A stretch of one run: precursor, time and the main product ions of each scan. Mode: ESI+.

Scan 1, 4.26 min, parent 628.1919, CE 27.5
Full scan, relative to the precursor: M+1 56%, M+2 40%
    52.0793|38
    89.0598|49
    91.9493|100
    233.8218|43

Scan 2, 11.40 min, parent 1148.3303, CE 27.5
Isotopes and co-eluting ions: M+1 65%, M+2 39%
    91.0577|31
    91.9511|100
    123.0312|18
    285.0120|30
    355.0709|50
    356.0712|18
    357.0684|25
    359.0277|38
    811.6808|19
    1064.4532|18

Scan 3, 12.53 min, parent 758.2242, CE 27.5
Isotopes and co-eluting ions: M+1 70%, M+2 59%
    73.0472|15
    91.0577|34
    91.9492|17
    167.0562|52
    225.0440|19
    239.0956|35
    299.0628|100
    355.0718|21
    359.0293|59
    415.0403|27

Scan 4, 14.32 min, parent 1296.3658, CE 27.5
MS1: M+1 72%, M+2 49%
    91.9499|100
    158.9814|18
    167.0557|27
    299.0630|26
    355.0720|41
    359.0308|45
    361.0313|20
    394.1609|20
    422.0066|20
    529.1259|19

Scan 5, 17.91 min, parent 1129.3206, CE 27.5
    91.0577|34
    91.9477|60
    91.9538|100
    178.0507|32
    225.0437|42
    239.0965|75
    299.0620|72
    355.0688|62
    359.0302|83
    861.2802|31

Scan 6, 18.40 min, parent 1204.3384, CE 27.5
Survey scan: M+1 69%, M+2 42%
    91.9490|100
    91.9553|35
    167.0558|22
    175.0506|23
    225.0435|33
    239.0967|36
    299.0638|48
    315.9366|22
    359.0307|36
    553.7876|25

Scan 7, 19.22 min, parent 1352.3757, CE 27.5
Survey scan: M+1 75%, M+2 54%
    152.1711|43
    225.0437|67
    239.0955|58
    359.0297|100
    360.0265|47
    422.0139|46
    547.2350|53

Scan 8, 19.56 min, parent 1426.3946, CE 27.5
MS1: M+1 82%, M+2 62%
    167.0555|52
    225.0450|64
    239.0966|100
    299.0621|57
    359.0270|74
    436.7131|55
    721.6953|55
    927.3452|59
    1358.9716|60
    1411.8019|56

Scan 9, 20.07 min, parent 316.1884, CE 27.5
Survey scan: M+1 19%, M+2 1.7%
    91.9517|8
    177.0233|5
    256.2657|7
    316.1888|100

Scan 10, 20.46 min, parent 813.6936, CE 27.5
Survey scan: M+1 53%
    70.0036|22
    95.0856|30
    186.0243|27
    490.8459|30
    813.6891|100

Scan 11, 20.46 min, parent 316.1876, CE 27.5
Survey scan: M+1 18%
    91.9533|18
    213.0973|5
    259.9847|5
    316.1893|100

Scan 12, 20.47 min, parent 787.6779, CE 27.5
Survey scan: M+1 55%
    61.9777|24
    65.9252|25
    91.9492|95
    545.4581|33
    782.9192|32
    787.6734|100

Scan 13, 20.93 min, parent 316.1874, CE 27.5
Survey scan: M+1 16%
    73.0331|3
    108.9445|4
    202.2390|4
    256.2652|7
    316.1892|100

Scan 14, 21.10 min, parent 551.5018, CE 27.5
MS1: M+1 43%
    57.0703|88
    71.0859|90
    81.0700|35
    83.0855|51
    85.1016|66
    91.9510|100
    95.0859|94
    191.7814|39
    494.5495|34
    551.4988|73

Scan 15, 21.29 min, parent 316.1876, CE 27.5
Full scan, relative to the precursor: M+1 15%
    91.9483|4
    91.9534|5
    274.2189|4
    316.1893|100

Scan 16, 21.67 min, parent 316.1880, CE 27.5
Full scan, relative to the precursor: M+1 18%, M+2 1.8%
    54.0169|3
    55.9846|3
    56.9599|3
    91.9516|7
    171.1985|3
    260.1281|4
    299.0523|4
    316.1896|100

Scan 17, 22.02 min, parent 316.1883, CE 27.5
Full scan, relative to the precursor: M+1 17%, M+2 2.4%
    62.0909|3
    91.9515|6
    156.1780|3
    185.1690|3
    193.8215|3
    256.2667|4
    260.1275|4
    316.1896|100

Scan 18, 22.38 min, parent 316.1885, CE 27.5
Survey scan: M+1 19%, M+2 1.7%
    91.9502|5
    92.1023|3
    101.9882|3
    123.0480|3
    176.8759|4
    316.1894|100

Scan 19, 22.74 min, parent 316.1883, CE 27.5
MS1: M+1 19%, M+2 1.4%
    51.9987|3
    72.9644|3
    76.9587|3
    89.0033|3
    91.9518|4
    256.2646|5
    310.6992|3
    316.1891|100

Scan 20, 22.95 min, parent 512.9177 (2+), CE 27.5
    91.9488|89
    91.9537|100
    92.8073|60
    114.0047|64
    115.4233|61
    153.0600|74
    171.1549|77
    499.6137|74
    510.6165|72
    845.1351|87

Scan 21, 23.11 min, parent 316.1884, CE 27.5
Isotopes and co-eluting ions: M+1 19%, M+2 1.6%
    91.9522|5
    150.1392|3
    240.8933|3
    256.2633|4
    260.1270|5
    303.9976|3
    316.1892|100

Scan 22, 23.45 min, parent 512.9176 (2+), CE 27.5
    89.6003|44
    91.9492|100
    91.9542|45
    104.3682|50
    161.3863|49
    195.2926|47
    262.7668|51
    310.6973|43
    418.7188|48
    901.3311|49

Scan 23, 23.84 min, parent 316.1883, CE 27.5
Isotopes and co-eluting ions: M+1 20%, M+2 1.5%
    65.9427|3
    91.9505|4
    256.2650|6
    260.1282|5
    316.1893|100

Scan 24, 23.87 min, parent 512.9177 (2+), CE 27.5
    85.1016|45
    91.9508|100
    147.8712|45
    168.6652|49
    199.3589|44
    200.9971|47
    339.9972|58
    495.1105|54
    908.1447|54
    993.9460|58

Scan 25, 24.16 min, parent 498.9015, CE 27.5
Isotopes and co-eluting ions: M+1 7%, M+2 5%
    51.1086|46
    62.4113|44
    91.9498|100

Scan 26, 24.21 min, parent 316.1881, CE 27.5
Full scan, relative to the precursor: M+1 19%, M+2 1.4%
    60.0055|3
    91.9542|4
    248.0462|3
    256.2645|8
    259.8175|3
    316.1891|100

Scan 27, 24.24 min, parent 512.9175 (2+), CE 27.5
    89.0601|40
    91.9517|100
    116.3267|40
    134.4714|42
    163.8045|46
    192.1154|45
    220.0177|49
    226.9514|72
    373.9740|40
    675.3082|46

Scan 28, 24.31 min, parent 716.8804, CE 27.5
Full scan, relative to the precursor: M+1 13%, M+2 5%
    60.9411|37
    91.9528|94
    123.9125|44
    226.9517|100
    240.9679|83
    292.3388|44

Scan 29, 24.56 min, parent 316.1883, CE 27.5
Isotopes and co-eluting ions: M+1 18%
    91.9531|5
    144.9080|3
    256.2648|4
    260.1282|6
    316.1893|100

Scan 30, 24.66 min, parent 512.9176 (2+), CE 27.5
    76.6306|69
    91.9532|100
    195.5462|62
    249.4495|62
    252.7246|70
    284.4541|66
    377.9262|73
    572.4395|68
    846.3052|68
    940.8434|86

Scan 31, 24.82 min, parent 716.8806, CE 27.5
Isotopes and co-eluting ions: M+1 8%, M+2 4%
    87.0851|27
    91.9492|99
    152.8770|31
    226.9534|100
    240.9684|58
    576.3317|31

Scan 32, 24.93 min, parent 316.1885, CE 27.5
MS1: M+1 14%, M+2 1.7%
    91.9524|5
    167.8884|3
    226.9467|3
    256.2637|3
    265.2435|3
    316.1894|100

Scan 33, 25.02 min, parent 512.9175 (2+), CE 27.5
    91.9520|100
    112.3310|43
    132.4053|37
    280.3927|52
    367.3778|45
    699.4247|51

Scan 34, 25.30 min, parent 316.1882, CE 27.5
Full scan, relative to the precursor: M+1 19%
    58.7326|3
    82.4695|3
    91.9518|5
    92.4457|3
    164.4243|3
    219.5709|3
    316.1893|100

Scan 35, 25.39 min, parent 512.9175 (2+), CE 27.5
    91.9503|100
    92.1597|52
    120.7622|53
    219.6238|53
    226.5104|62
    297.7450|52
    580.9948|58
    598.2136|66
    674.4457|66
    902.0496|55

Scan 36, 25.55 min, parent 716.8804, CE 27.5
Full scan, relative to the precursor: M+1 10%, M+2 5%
    67.0144|28
    88.0029|33
    91.9526|67
    173.0646|31
    185.9586|40
    226.9525|100
    240.9680|76
    468.2630|41
    530.9993|34
    683.4030|36

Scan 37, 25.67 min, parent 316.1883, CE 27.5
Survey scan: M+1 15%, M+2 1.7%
    91.9490|3
    104.9983|3
    140.0464|3
    256.2642|4
    316.1894|100

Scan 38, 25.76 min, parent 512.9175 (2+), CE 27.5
    91.9514|100
    93.4796|51
    165.9847|34
    167.3288|35
    222.3382|44
    240.9673|67
    332.7454|44
    610.9211|42
    630.8686|46
    633.2480|45

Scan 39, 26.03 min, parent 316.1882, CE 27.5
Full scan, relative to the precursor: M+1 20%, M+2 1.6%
    91.9514|5
    256.2629|4
    316.1894|100

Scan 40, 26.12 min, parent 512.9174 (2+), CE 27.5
    83.7457|60
    85.2721|43
    91.9501|100
    98.8206|59
    115.7014|43
    121.8443|47
    145.9390|47
    238.5144|45
    557.5388|55
    867.3120|47

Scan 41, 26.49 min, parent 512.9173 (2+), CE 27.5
    91.9487|100
    91.9538|96
    99.0182|48
    173.5514|49
    186.7111|49
    523.4531|61
    646.0833|71
    674.0807|64
    732.0446|68
    867.8164|59

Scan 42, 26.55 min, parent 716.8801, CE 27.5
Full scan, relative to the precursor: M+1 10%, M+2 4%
    81.0769|50
    91.9535|91
    135.8272|54
    226.9520|100
    240.9672|70
    243.7445|43
    693.7517|50

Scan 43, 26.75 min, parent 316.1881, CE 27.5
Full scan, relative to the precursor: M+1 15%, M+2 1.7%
    53.8673|2
    64.2675|3
    91.9513|6
    256.2632|7
    316.1890|100

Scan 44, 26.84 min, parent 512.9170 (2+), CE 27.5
    72.5537|75
    83.8575|51
    91.9529|100
    107.7244|66
    206.1217|53
    267.1140|56
    435.3541|70
    898.2802|83
    946.7714|76

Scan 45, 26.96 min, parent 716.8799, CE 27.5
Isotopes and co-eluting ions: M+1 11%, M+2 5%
    55.0744|46
    91.9527|100
    96.0734|40
    170.0168|41
    226.9517|57
    240.9684|95

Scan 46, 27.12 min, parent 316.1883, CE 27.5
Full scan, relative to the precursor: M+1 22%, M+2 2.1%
    89.8674|3
    91.9496|4
    256.2653|5
    260.1273|3
    316.1892|100

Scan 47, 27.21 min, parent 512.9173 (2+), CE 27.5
    91.9484|78
    91.9536|100
    173.1281|65
    202.5858|51
    212.9143|51
    240.9684|64
    242.6289|52
    363.8594|54
    399.8885|64
    469.7146|53

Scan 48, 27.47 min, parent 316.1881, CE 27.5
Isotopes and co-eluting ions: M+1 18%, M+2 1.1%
    57.0494|3
    91.9527|4
    209.1128|3
    215.1298|3
    247.0219|4
    256.2644|3
    260.1257|7
    279.2239|4
    291.2135|3
    316.1891|100

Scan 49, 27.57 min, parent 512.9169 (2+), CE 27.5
    75.6595|38
    83.9087|39
    91.9505|100
    104.5660|36
    147.8230|45
    221.7726|41
    245.2324|39
    353.5388|48
    897.3133|41

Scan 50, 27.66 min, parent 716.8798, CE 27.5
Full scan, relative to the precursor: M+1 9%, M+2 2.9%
    91.9519|89
    194.9326|37
    226.9516|100
    240.9681|87
    273.3182|48
    371.6729|41

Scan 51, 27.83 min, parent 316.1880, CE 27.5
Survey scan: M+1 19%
    58.8939|2
    91.9482|3
    91.9532|4
    168.0139|4
    256.2632|7
    260.1264|6
    294.1151|4
    316.1892|100

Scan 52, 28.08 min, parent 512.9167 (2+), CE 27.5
    77.6931|32
    79.0080|32
    91.9513|100
    92.1411|33
    111.6998|36
    173.1806|32
    183.2189|38
    188.1596|35
    369.4388|38
    872.0782|43

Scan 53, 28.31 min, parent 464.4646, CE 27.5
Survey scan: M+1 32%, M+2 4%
    52.0589|5
    91.9486|8
    91.9537|14
    195.9134|8
    204.0394|7
    268.9665|8
    272.0850|7
    282.3370|7
    464.4655|100

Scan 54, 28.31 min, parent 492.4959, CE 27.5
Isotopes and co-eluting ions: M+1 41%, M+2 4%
    91.9506|28
    198.8705|11
    328.0261|11
    492.4969|100

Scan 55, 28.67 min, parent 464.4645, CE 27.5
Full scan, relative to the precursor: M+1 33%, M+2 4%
    53.0568|8
    63.9478|7
    91.9489|16
    91.9539|14
    421.1430|8
    458.9897|10
    464.4659|100

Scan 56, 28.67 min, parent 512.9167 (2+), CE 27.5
    78.2362|26
    91.9518|100
    144.2469|30
    172.9803|34
    207.2315|29
    226.9530|36
    313.4540|31
    1015.9749|37

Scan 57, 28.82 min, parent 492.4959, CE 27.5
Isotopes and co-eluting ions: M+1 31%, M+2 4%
    69.9781|9
    73.0147|10
    91.9496|19
    91.9545|13
    225.8862|12
    492.4990|100

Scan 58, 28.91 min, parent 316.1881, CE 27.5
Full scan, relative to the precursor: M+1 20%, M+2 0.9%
    64.9252|2
    91.9498|4
    235.9872|3
    256.2651|6
    260.1274|5
    278.8250|3
    316.1893|100

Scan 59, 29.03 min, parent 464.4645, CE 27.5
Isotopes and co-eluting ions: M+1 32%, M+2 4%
    66.0952|6
    67.0497|6
    91.9528|14
    166.1453|7
    464.4669|100

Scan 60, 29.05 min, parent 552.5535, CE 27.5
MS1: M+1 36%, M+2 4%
    85.9056|3
    91.9512|8
    221.7576|3
    492.4971|100

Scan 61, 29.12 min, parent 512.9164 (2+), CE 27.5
    86.5093|50
    91.9532|100
    99.9995|55
    135.1752|57
    155.7218|60
    164.7167|50
    185.8350|53
    206.5876|57
    534.3923|57

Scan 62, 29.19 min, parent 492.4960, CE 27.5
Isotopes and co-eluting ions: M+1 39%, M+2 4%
    91.9523|24
    103.9508|9
    180.7832|9
    306.9346|9
    492.4965|100

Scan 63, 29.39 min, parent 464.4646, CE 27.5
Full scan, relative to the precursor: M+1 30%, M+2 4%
    91.9502|14
    109.9560|6
    131.8733|6
    299.3170|6
    464.4661|100

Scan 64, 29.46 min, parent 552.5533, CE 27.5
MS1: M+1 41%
    91.9534|5
    126.1161|3
    188.7997|3
    209.0626|3
    224.2210|3
    303.1602|3
    326.0602|3
    435.7965|3
    460.9099|4
    492.4973|100

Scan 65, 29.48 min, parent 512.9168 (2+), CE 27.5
    89.1542|35
    91.9512|100
    146.9125|45
    160.9574|41
    525.8809|40
    527.3776|52
    647.7643|51

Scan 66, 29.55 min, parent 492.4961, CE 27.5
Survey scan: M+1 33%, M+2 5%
    65.9951|6
    91.9511|8
    156.9435|7
    176.0925|6
    374.0478|7
    434.2740|7
    492.4976|100

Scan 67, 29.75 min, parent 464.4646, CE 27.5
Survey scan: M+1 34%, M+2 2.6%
    66.9519|5
    75.8734|6
    91.9539|14
    201.8671|7
    369.8904|7
    464.4662|100

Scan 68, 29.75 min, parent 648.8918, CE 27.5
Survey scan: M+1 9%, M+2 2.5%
    51.0772|36
    73.9499|40
    90.9777|48
    91.9482|92
    91.9542|100
    100.1028|41
    240.9678|66
    366.4203|46
    427.0106|55
    437.0653|69

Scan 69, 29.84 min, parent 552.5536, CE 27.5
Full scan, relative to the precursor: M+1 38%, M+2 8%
    80.8742|3
    91.9509|6
    122.9218|2
    233.0777|3
    492.4975|100

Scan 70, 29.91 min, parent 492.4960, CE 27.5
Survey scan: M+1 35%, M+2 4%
    57.9706|7
    72.0279|9
    91.9522|11
    136.9344|8
    352.7997|9
    492.4974|100

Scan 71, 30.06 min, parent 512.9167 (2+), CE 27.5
    84.3278|34
    91.9511|100
    96.1026|30
    109.0350|35
    111.4302|32
    159.0082|36
    283.6080|46
    301.8831|37
    406.4056|43
    911.5760|52

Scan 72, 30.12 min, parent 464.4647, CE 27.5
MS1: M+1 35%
    91.9521|15
    194.1908|6
    287.3198|6
    340.6585|7
    464.4663|100

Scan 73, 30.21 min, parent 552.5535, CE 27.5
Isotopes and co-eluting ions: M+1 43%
    69.1024|2
    91.9499|6
    94.9175|3
    166.0423|2
    492.4976|100

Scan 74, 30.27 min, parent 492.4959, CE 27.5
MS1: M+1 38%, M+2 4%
    78.9754|5
    91.9490|13
    91.9540|7
    297.8197|7
    492.4983|100

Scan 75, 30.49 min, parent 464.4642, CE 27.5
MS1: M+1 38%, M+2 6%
    83.9349|7
    91.9512|17
    178.1296|7
    245.1317|6
    290.8636|6
    317.0770|7
    464.4670|100

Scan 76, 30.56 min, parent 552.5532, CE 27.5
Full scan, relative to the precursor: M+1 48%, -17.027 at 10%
    54.7215|5
    75.2711|2
    91.9482|4
    91.9537|5
    162.4585|2
    367.5561|3
    492.4973|100

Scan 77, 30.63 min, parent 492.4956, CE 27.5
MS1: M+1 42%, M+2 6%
    86.1143|6
    91.9499|8
    144.8879|6
    147.8097|6
    202.0317|7
    484.2060|8
    492.4962|100

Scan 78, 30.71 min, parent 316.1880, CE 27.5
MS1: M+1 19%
    91.9501|6
    97.0344|3
    110.8502|3
    141.9037|3
    153.1097|3
    162.9321|4
    238.0391|3
    316.1894|100

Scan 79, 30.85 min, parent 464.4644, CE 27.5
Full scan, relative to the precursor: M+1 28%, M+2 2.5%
    60.9934|4
    91.8734|4
    91.9492|9
    464.4657|100

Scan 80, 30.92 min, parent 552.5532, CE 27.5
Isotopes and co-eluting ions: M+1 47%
    91.9486|4
    91.9536|4
    113.0932|3
    177.9511|2
    257.9777|3
    270.2015|2
    492.4969|100

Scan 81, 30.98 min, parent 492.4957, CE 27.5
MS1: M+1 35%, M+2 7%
    82.0740|6
    91.9501|20
    91.9552|6
    492.4974|100

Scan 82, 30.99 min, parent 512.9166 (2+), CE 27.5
    77.2683|37
    90.2659|37
    91.9512|100
    96.7486|34
    259.3928|38
    271.8401|39
    410.4783|34
    522.3981|37
    707.7979|44

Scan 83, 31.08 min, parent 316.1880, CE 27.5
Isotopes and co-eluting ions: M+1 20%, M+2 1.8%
    56.9010|3
    91.9510|7
    139.1427|4
    170.7870|4
    245.9951|4
    256.2647|7
    260.1282|5
    316.1890|100

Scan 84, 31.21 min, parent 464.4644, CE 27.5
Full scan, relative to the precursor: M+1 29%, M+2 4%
    59.0078|4
    82.0388|6
    91.9498|10
    114.1283|5
    355.3422|6
    464.4651|100

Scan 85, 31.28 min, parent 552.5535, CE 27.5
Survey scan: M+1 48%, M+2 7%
    91.9476|3
    91.9530|6
    397.9301|2
    492.4978|100

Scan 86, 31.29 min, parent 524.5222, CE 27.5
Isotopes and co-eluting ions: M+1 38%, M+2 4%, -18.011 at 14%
    74.9933|2
    77.0912|2
    86.9372|2
    91.9498|5
    99.8608|2
    134.9397|2
    265.1096|2
    464.4661|100
    506.2733|3

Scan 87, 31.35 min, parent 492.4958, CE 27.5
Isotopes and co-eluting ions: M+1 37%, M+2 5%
    91.9520|19
    93.0480|7
    124.9238|7
    166.9712|7
    301.9890|8
    416.6698|9
    419.9233|7
    492.4984|100

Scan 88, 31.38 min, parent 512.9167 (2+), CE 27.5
    91.9517|100
    137.7166|40
    236.5382|42
    262.0975|38
    328.5909|39
    366.7199|38
    371.7209|37
    373.0180|42
    686.5300|43
    754.6591|41

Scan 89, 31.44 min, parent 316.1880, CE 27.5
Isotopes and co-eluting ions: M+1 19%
    50.9057|3
    70.0962|3
    91.9527|4
    139.9081|3
    256.2641|5
    260.1259|5
    316.1895|100

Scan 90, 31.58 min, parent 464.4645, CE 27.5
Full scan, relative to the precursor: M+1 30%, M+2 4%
    63.0603|4
    91.9516|11
    112.0504|5
    250.0845|5
    332.0298|5
    464.4656|100

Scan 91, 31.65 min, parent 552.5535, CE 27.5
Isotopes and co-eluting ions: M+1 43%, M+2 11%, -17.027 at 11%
    91.9516|6
    263.0689|2
    272.1899|2
    492.4976|100
    492.5693|4
    506.0962|2

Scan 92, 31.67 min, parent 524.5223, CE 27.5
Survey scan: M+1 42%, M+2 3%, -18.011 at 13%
    91.9481|4
    91.9536|4
    128.0070|2
    227.8937|2
    405.8362|4
    464.4660|100

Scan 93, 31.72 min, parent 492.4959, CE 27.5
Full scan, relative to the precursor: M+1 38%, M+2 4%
    91.9505|19
    161.0854|9
    237.7769|8
    331.3294|8
    492.4987|100

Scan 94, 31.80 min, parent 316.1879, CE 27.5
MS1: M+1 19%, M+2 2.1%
    90.0661|4
    91.9519|6
    164.0071|3
    316.1894|100

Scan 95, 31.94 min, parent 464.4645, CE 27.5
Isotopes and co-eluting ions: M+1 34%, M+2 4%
    71.8822|5
    91.9506|9
    98.9247|4
    102.9360|4
    214.1147|6
    220.1023|5
    239.2445|4
    248.9407|5
    270.3022|4
    464.4663|100

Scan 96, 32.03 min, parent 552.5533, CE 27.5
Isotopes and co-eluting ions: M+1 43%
    91.9525|6
    196.8113|2
    274.2683|2
    308.2904|2
    342.3830|2
    492.4977|100
    492.5700|4

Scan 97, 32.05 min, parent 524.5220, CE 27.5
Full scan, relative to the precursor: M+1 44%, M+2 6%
    91.9534|3
    281.3493|2
    464.4662|100

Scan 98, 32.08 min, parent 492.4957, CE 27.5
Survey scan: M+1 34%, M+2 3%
    55.4479|5
    73.4038|6
    74.1043|6
    75.1421|6
    83.7462|5
    91.9504|13
    169.6975|7
    204.3277|6
    492.4973|100

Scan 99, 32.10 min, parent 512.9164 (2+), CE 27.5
    74.9694|35
    76.7256|35
    85.6838|31
    88.1786|35
    91.9524|100
    98.7044|38
    135.8634|33
    250.6458|46
    275.7752|38
    674.0411|43

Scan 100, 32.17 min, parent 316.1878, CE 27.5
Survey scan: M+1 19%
    91.9512|6
    246.2697|3
    256.2654|6
    257.1309|4
    316.1892|100

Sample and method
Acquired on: Thermo Q Exactive Orbitrap
Run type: blank
Project: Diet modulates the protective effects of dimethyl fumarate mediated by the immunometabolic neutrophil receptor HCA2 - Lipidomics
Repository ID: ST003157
